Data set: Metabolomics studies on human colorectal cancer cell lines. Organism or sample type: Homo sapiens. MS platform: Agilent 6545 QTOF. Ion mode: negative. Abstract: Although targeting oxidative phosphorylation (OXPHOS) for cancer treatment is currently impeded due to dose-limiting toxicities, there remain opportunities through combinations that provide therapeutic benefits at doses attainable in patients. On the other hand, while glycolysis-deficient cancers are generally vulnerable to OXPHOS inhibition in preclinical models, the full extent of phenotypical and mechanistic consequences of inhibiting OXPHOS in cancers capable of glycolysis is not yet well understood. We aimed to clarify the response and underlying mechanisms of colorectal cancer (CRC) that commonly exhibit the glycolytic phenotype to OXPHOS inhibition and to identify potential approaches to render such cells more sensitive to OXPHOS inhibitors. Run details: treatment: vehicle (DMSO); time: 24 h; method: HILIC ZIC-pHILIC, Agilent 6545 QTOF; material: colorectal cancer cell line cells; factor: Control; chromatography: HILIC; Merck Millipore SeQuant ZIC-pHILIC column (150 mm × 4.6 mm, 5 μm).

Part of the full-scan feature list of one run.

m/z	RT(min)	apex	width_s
251.109	7.19	6.0e3	3
229.107	7.19	5.4e3	4
129.070	7.19	5.0e3	4
216.123	7.19	4.9e3	3
125.005	7.19	4.8e3	3
257.138	7.19	4.3e3	3
191.079	7.19	3.3e3	3
217.125	7.19	3.3e3	4
146.040	7.19	3.3e3	26
96.960	7.19	3.1e3	5
229.127	7.19	3.0e3	4
174.023	7.19	2.8e3	4
565.261	7.19	2.8e3	5
323.112	7.19	2.8e3	5
514.673	7.19	2.6e3	3
183.066	7.19	2.6e3	7
98.025	7.19	2.6e3	4
265.144	7.19	2.5e3	3
221.096	7.19	2.4e3	3
314.169	7.19	2.1e3	3
155.071	7.20	3.2e3	3
252.087	7.20	2.6e3	4
252.107	7.20	2.3e3	3
339.221	7.28	2.2e3	18
594.989	7.30	2.0e3	5
250.976	7.31	3.0e3	20
248.023	7.38	5.6e3	19
247.459	7.38	3.9e3	7
163.988	7.38	2.3e3	68
96.979	7.44	2.1e3	7
120.053	7.47	5.4e3	21
416.112	7.48	3.0e3	9
444.996	7.50	3.6e3	7
265.148	7.51	2.2e3	17
471.966	7.52	2.7e3	5
137.035	7.54	3.1e3	22
544.991	7.56	2.9e3	14
245.918	7.56	2.6e3	218
189.036	7.57	2.2e3	22
331.001	7.59	2.5e3	28
255.251	7.59	2.5e3	27
302.927	7.61	2.2e3	25
416.111	7.63	3.4e3	14
188.035	7.66	6.5e3	45
134.006	7.66	3.7e3	24
247.464	7.66	3.7e3	7
192.086	7.66	3.1e3	32
177.023	7.68	6.1e3	22
112.015	7.70	6.4e3	69
188.051	7.70	3.5e3	30
133.991	7.71	7.0e3	20
250.977	7.71	2.4e3	8
191.099	7.72	9.3e3	27
352.097	7.73	5.7e3	18
603.986	7.73	3.2e3	9
177.039	7.74	3.2e3	27
112.028	7.77	3.6e3	41
281.003	7.77	3.5e3	14
220.936	7.77	2.5e3	121
189.034	7.78	2.7e3	14
253.018	7.81	2.5e3	39
344.062	7.81	2.3e3	47
347.103	7.82	2.1e3	55
218.121	7.83	2.7e3	22
120.053	7.84	5.3e3	7
434.123	7.84	2.2e3	16
418.098	7.86	3.9e3	12
150.056	7.89	2.6e3	18
168.082	7.90	5.5e3	20
250.976	7.90	2.6e3	10
293.196	7.91	2.5e3	40
154.037	7.95	2.3e3	56
98.956	7.97	2.2e3	28
297.172	7.97	2.2e3	48
394.997	7.98	4.0e3	41
242.961	7.98	2.3e3	86
188.939	7.99	2.3e3	97
444.995	8.00	3.8e3	11
164.035	8.00	2.4e3	111
353.101	8.01	2.1e3	20
544.991	8.02	2.6e3	7
331.001	8.02	2.2e3	18
258.940	8.04	3.0e3	54
342.046	8.04	2.2e3	15
247.457	8.05	3.9e3	10
250.978	8.06	2.7e3	11
280.903	8.06	2.5e3	100
189.036	8.07	2.2e3	15
352.098	8.12	6.8e3	19
120.053	8.12	5.2e3	20
169.098	8.12	2.8e3	18
344.045	8.12	2.7e3	5
416.111	8.14	3.8e3	8
326.187	8.14	2.5e3	208
560.899	8.15	8.3e3	64
498.979	8.15	2.1e3	7
239.160	8.16	3.2e3	5
252.034	8.18	6.7e3	206
544.993	8.18	3.0e3	5
172.975	8.18	2.4e3	60
